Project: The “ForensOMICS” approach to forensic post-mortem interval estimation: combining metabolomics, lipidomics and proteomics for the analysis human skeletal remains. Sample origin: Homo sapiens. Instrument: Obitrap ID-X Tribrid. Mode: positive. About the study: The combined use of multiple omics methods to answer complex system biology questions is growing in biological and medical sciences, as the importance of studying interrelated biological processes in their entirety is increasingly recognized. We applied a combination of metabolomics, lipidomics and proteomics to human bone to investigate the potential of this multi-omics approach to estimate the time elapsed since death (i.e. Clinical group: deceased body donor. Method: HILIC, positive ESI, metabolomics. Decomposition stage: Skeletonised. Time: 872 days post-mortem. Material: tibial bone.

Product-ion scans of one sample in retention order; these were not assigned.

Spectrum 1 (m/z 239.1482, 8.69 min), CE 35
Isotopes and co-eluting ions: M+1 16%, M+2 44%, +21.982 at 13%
215.825[463] | 187.977[365] | 152.059[396] | 128.928[390] | 67.028[366] | 62.074[371] | 58.065[999]

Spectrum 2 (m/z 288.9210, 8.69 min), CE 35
252.721[305] | 220.934[398] | 204.966[367] | 171.137[469] | 168.054[271] | 90.976[999] | 82.944[299] | 67.887[272] | 60.066[254] | 57.070[622]

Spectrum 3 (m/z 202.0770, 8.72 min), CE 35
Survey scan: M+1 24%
202.077[999] | 150.019[32] | 144.101[67] | 111.032[30] | 108.059[29] | 102.091[33] | 101.958[27] | 65.048[32] | 65.047[28]

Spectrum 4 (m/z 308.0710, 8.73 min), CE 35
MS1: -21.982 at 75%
308.071[854] | 240.083[277] | 212.233[284] | 170.018[999] | 104.992[404] | 63.952[275]

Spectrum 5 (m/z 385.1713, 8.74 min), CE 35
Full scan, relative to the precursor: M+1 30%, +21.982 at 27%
324.325[804] | 225.809[528] | 187.107[692] | 187.071[545] | 114.064[572] | 113.971[554] | 70.065[999]

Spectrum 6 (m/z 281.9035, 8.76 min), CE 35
223.890[206] | 205.221[191] | 184.440[193] | 173.466[430] | 173.458[999] | 159.282[212] | 141.205[198] | 126.217[233] | 90.976[525] | 83.423[197] | 56.470[190]

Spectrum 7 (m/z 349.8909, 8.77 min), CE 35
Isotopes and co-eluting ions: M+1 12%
201.171[306] | 164.912[285] | 90.976[999] | 62.062[297]

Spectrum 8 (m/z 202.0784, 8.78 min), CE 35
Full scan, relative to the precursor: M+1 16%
202.077[999] | 144.101[44] | 62.060[39] | 59.049[27]

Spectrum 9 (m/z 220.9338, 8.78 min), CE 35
163.067[480] | 122.156[430] | 90.976[999] | 64.080[507]

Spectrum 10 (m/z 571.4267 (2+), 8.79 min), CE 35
959.694[123] | 798.551[120] | 711.172[122] | 703.266[133] | 698.196[126] | 645.750[113] | 423.098[133] | 229.846[100] | 221.604[102] | 197.569[110] | 181.849[94] | 176.509[102] | 173.459[999] | 164.939[93] | 133.085[205] | 127.332[81] | 126.933[91] | 118.176[72]

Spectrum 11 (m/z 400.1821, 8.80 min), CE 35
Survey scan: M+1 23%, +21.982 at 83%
233.908[329] | 112.931[296] | 70.087[295] | 70.065[999]

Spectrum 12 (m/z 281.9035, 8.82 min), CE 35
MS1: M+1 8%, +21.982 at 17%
278.428[265] | 173.460[999] | 149.523[270] | 143.635[330] | 133.523[286] | 109.017[321] | 98.174[271] | 90.976[859] | 90.433[256] | 86.204[265] | 73.699[301] | 73.248[285] | 57.007[256]

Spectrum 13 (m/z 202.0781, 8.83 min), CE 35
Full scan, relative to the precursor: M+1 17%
202.077[999] | 195.012[30] | 184.020[40] | 179.131[33] | 144.101[75] | 120.924[31] | 102.091[43] | 91.969[31] | 75.027[32]

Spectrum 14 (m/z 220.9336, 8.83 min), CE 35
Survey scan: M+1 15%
173.463[999] | 167.018[272] | 108.817[218] | 90.976[574] | 90.887[257] | 71.738[257] | 62.320[247] | 60.397[227]

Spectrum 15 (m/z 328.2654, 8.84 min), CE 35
304.229[367] | 221.012[277] | 151.832[277] | 98.984[999] | 93.036[708] | 89.059[361] | 75.026[399] | 73.089[254] | 70.057[368]

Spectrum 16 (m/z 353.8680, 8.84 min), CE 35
342.776[605] | 281.228[643] | 258.894[999] | 246.266[566] | 128.871[544] | 87.044[686] | 86.952[479]

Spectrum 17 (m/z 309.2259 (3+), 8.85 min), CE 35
430.994[658] | 377.568[639] | 296.517[620] | 237.392[612] | 204.571[529] | 179.918[535] | 173.463[999] | 173.456[764] | 147.373[554] | 147.362[951] | 147.353[867] | 147.344[752] | 147.335[440] | 126.138[427] | 125.367[404] | 123.747[459] | 101.788[393] | 100.703[411] | 99.565[346] | 99.031[329] | 98.431[514] | 95.830[349]

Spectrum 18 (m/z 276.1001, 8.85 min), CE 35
222.862[269] | 220.749[279] | 200.085[999] | 184.792[280] | 179.879[288] | 167.877[284] | 77.907[296]

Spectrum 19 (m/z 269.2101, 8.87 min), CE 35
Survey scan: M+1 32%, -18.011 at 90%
173.464[423] | 173.457[745] | 147.386[432] | 147.377[745] | 147.369[985] | 147.361[999] | 147.352[800] | 147.343[734] | 147.335[465] | 147.326[426] | 124.649[515] | 123.855[381] | 120.676[500] | 111.261[431] | 111.123[412] | 101.772[391] | 82.311[420] | 57.398[439]

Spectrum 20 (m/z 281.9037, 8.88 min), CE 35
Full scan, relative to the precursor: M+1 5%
128.936[192] | 91.054[204] | 90.976[999] | 82.009[226] | 57.996[232]

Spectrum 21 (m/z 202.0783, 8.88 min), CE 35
202.077[999] | 173.466[65] | 173.458[167] | 126.555[36] | 116.785[33] | 110.069[31] | 102.091[35] | 78.793[32] | 73.243[37] | 64.640[32] | 60.225[35] | 58.282[32] | 53.252[36]

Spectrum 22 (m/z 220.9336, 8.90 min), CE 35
173.463[979] | 160.377[374] | 147.391[324] | 147.382[378] | 147.375[342] | 147.364[619] | 147.356[921] | 147.346[531] | 147.337[340] | 90.976[999] | 81.320[325] | 80.295[379] | 62.929[389] | 62.843[366] | 58.249[302] | 58.109[398]

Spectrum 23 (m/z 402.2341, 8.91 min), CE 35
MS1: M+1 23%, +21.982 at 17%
216.127[615] | 154.955[498] | 87.976[500] | 86.096[999] | 73.928[514]

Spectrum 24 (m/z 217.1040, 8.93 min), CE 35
217.104[999] | 158.100[143] | 126.953[100] | 111.044[116] | 90.976[110] | 80.947[471] | 62.092[88] | 62.010[76]

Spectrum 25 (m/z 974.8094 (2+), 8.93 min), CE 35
1042.792[24] | 974.807[34] | 906.821[44] | 838.833[58] | 770.846[62] | 702.860[139] | 634.874[172] | 566.886[286] | 498.900[245] | 430.913[494] | 362.926[365] | 294.938[69] | 226.951[999] | 158.963[218]

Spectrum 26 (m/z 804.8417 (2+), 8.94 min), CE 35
1135.371[27] | 973.396[33] | 838.834[37] | 770.849[94] | 702.863[164] | 634.875[98] | 566.887[150] | 552.261[31] | 498.900[160] | 430.913[416] | 362.948[40] | 362.926[381] | 294.938[44] | 226.951[999] | 202.182[27] | 185.572[26] | 173.460[53] | 158.963[290] | 147.375[37] | 147.366[43] | 147.358[38] | 147.348[34]

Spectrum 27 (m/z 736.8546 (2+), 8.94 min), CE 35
1115.811[35] | 1064.426[38] | 952.076[32] | 770.847[65] | 702.861[109] | 660.660[30] | 634.874[100] | 566.885[136] | 535.323[29] | 498.901[124] | 430.913[385] | 362.926[299] | 352.076[36] | 336.463[29] | 294.937[72] | 294.500[33] | 264.306[31] | 226.951[999] | 178.325[36] | 173.461[464] | 171.875[33] | 158.963[307]

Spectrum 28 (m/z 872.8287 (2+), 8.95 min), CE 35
974.808[34] | 906.822[75] | 838.834[97] | 770.848[165] | 702.862[165] | 634.874[142] | 566.887[165] | 498.900[168] | 430.913[423] | 362.926[351] | 294.938[58] | 227.954[23] | 226.951[999] | 173.462[24] | 158.963[274] | 147.376[20] | 147.368[21] | 147.359[34] | 147.350[23]

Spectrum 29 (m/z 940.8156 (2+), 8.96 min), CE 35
1110.778[45] | 1042.791[54] | 974.807[59] | 906.818[105] | 838.831[134] | 770.846[144] | 702.860[163] | 634.872[118] | 566.885[193] | 498.899[163] | 430.912[457] | 362.925[343] | 294.938[55] | 227.954[25] | 226.950[999] | 173.466[59] | 173.456[138] | 158.963[241]

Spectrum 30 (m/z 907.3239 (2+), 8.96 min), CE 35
838.832[38] | 770.846[49] | 702.860[75] | 634.872[89] | 566.885[180] | 499.901[35] | 498.899[220] | 431.915[44] | 430.912[487] | 363.928[21] | 362.925[376] | 294.937[56] | 227.954[47] | 226.950[999] | 158.963[228]

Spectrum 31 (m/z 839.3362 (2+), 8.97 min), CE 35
770.846[36] | 702.858[57] | 634.873[73] | 566.885[147] | 499.902[25] | 498.899[186] | 431.916[41] | 430.912[566] | 362.925[334] | 294.937[43] | 227.954[25] | 226.950[999] | 173.465[53] | 173.455[34] | 158.963[230]

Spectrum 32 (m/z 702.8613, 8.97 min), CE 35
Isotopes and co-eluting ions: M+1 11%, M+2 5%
623.530[133] | 446.852[121] | 438.967[130] | 432.919[237] | 426.093[142] | 364.932[290] | 362.928[276] | 284.988[119] | 228.956[338] | 226.952[999] | 201.120[121] | 190.937[134] | 160.968[139] | 158.965[641] | 90.977[495]

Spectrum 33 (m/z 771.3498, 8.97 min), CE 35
566.888[34] | 498.899[44] | 430.913[353] | 362.926[393] | 294.938[43] | 227.954[33] | 226.950[999] | 158.963[368] | 90.976[231]

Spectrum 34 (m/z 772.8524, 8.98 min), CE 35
592.273[165] | 432.918[261] | 430.912[189] | 410.229[130] | 364.931[222] | 362.925[377] | 302.774[173] | 251.282[177] | 238.006[155] | 228.955[320] | 226.950[999] | 158.963[512] | 136.123[103] | 119.135[89] | 90.976[304]

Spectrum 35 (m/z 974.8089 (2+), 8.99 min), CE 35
1110.777[28] | 1042.791[28] | 974.807[29] | 906.820[50] | 838.832[51] | 770.847[59] | 702.860[138] | 634.873[155] | 566.886[308] | 498.899[207] | 430.912[551] | 362.925[398] | 294.938[61] | 226.950[999] | 173.463[69] | 158.963[199]

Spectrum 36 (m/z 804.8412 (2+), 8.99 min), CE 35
952.013[21] | 866.803[23] | 838.835[70] | 770.848[78] | 702.862[152] | 699.812[20] | 634.874[87] | 566.887[131] | 498.900[125] | 430.913[389] | 404.829[20] | 362.926[416] | 294.938[55] | 227.954[22] | 226.951[999] | 173.463[35] | 158.963[292] | 147.377[20] | 147.368[20] | 147.360[45] | 147.351[28] | 147.343[31]

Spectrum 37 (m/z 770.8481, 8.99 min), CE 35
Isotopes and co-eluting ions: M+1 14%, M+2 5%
566.885[21] | 498.900[41] | 430.912[305] | 362.925[362] | 294.938[63] | 226.950[999] | 158.963[386] | 90.976[261]

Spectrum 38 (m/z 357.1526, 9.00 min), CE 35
357.153[999] | 229.170[200] | 171.898[178] | 90.976[289]

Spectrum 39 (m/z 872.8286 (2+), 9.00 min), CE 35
1428.614[24] | 974.814[48] | 906.826[79] | 838.835[119] | 770.848[145] | 758.893[21] | 703.861[24] | 702.861[190] | 655.486[22] | 634.875[120] | 603.999[24] | 566.887[155] | 498.900[170] | 430.913[453] | 362.925[386] | 294.937[54] | 226.950[999] | 173.462[31] | 158.963[286] | 147.365[26] | 147.357[35] | 147.349[22]

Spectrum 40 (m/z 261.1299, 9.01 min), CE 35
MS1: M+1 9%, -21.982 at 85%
261.130[999] | 196.862[100] | 142.904[105] | 70.951[93]

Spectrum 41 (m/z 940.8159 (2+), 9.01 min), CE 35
1591.365[36] | 1042.798[41] | 974.804[42] | 921.620[31] | 906.823[118] | 838.833[109] | 770.847[88] | 702.860[136] | 634.875[74] | 566.885[144] | 498.900[117] | 454.155[33] | 437.282[34] | 430.913[539] | 362.925[383] | 294.938[65] | 264.751[28] | 262.629[30] | 228.449[32] | 226.950[999] | 173.461[508] | 158.963[228]

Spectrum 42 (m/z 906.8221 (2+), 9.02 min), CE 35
906.821[20] | 838.831[39] | 770.846[53] | 702.860[69] | 634.873[101] | 566.885[225] | 498.899[269] | 430.912[523] | 362.925[450] | 294.938[64] | 226.951[999] | 173.466[33] | 173.457[91] | 158.963[239]

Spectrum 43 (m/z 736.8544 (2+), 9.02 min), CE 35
806.897[73] | 728.541[63] | 634.875[119] | 566.886[121] | 498.900[98] | 430.913[344] | 381.049[63] | 362.925[321] | 361.764[61] | 294.937[64] | 226.950[999] | 221.268[56] | 211.493[57] | 179.570[62] | 177.963[64] | 173.463[89] | 158.963[315] | 147.373[93] | 147.364[84] | 147.355[97] | 147.347[57] | 147.338[58]

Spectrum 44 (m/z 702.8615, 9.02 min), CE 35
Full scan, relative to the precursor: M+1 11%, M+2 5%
430.912[212] | 362.925[392] | 294.938[72] | 226.950[999] | 158.963[395] | 90.976[357]

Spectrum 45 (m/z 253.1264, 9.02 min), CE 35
202.053[364] | 190.046[369] | 185.843[433] | 184.888[999] | 169.021[429] | 166.028[423] | 158.811[433] | 98.984[809]

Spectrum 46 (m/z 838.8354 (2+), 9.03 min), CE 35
702.858[35] | 634.872[69] | 566.885[178] | 498.899[234] | 430.912[613] | 362.925[366] | 294.937[66] | 226.951[999] | 173.464[25] | 158.963[220]

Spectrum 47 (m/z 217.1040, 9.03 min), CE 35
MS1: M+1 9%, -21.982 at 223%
217.104[999] | 146.887[125] | 144.147[135] | 99.121[160] | 80.947[793]

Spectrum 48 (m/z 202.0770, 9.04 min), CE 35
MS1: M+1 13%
202.077[999] | 161.977[33] | 86.059[29] | 72.080[40]

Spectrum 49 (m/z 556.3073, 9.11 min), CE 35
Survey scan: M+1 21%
403.183[406] | 366.343[403] | 328.243[457] | 324.670[400] | 292.024[554] | 230.113[999] | 226.952[432] | 214.937[448] | 173.091[987] | 145.012[405] | 140.008[407] | 124.923[377] | 87.102[515]

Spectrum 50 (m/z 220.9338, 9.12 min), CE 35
145.134[285] | 140.951[309] | 110.927[247] | 90.976[999] | 59.027[270] | 55.032[251]

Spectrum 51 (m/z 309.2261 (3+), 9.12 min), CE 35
861.866[244] | 694.251[225] | 679.731[195] | 557.871[209] | 531.991[220] | 435.998[205] | 410.210[250] | 236.019[172] | 204.728[185] | 193.356[226] | 183.421[142] | 180.666[178] | 174.120[159] | 173.462[999] | 173.454[325] | 173.444[190] | 171.200[150] | 169.842[171] | 162.856[170] | 151.247[186] | 135.034[157] | 113.328[143]

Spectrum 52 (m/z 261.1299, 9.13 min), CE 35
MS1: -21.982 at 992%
261.130[999] | 243.261[235] | 210.995[294] | 152.145[244]

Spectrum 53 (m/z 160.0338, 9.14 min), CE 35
160.034[718] | 120.844[653] | 93.036[999] | 92.052[809] | 90.029[592] | 75.026[785] | 73.957[569]

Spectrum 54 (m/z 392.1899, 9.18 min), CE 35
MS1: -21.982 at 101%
392.190[999] | 258.845[124] | 175.135[105] | 88.920[118] | 82.096[132]

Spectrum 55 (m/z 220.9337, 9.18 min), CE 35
192.360[288] | 173.461[741] | 161.509[347] | 147.396[346] | 147.369[460] | 147.359[649] | 147.349[489] | 147.341[356] | 124.536[277] | 113.225[291] | 103.716[257] | 98.861[243] | 90.976[999] | 70.985[318] | 70.621[240]

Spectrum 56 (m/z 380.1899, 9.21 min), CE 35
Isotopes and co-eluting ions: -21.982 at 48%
380.190[999] | 370.857[433] | 313.964[463] | 296.841[429] | 279.140[480] | 204.227[467] | 195.122[593] | 178.810[375] | 116.148[375]

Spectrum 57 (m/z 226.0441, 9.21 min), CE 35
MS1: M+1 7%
226.044[999] | 194.869[156] | 106.062[148] | 70.099[151] | 64.021[151]

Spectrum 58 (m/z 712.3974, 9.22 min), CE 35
712.402[999] | 601.570[248] | 394.177[239] | 197.906[257] | 173.020[209] | 89.060[432]

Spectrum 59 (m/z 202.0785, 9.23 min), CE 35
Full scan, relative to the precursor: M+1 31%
202.077[999] | 177.050[32] | 143.081[39] | 115.086[37] | 100.089[36] | 98.060[58] | 98.000[36] | 55.990[35] | 54.009[31]

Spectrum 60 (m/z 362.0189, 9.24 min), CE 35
319.245[79] | 283.355[84] | 283.154[87] | 226.044[999] | 220.212[81] | 152.937[80] | 136.149[82] | 108.941[83] | 80.967[77] | 62.028[91]

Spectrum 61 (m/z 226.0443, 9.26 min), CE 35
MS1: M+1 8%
226.044[999] | 204.621[153] | 173.463[539] | 158.105[162] | 157.337[176] | 122.608[168] | 106.476[144] | 81.738[151] | 70.713[137] | 57.058[194]

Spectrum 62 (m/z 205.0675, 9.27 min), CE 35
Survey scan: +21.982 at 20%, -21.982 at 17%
190.303[151] | 173.464[999] | 173.455[479] | 137.235[205] | 102.993[165] | 85.209[140] | 85.163[162] | 70.619[201] | 54.519[152] | 52.683[148]

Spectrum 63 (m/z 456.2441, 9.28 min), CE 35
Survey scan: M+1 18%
456.245[999] | 410.948[368] | 410.170[363] | 409.436[470] | 306.856[342] | 268.127[355] | 238.181[347] | 183.148[357] | 171.076[551] | 96.046[376] | 88.928[409] | 70.065[479]
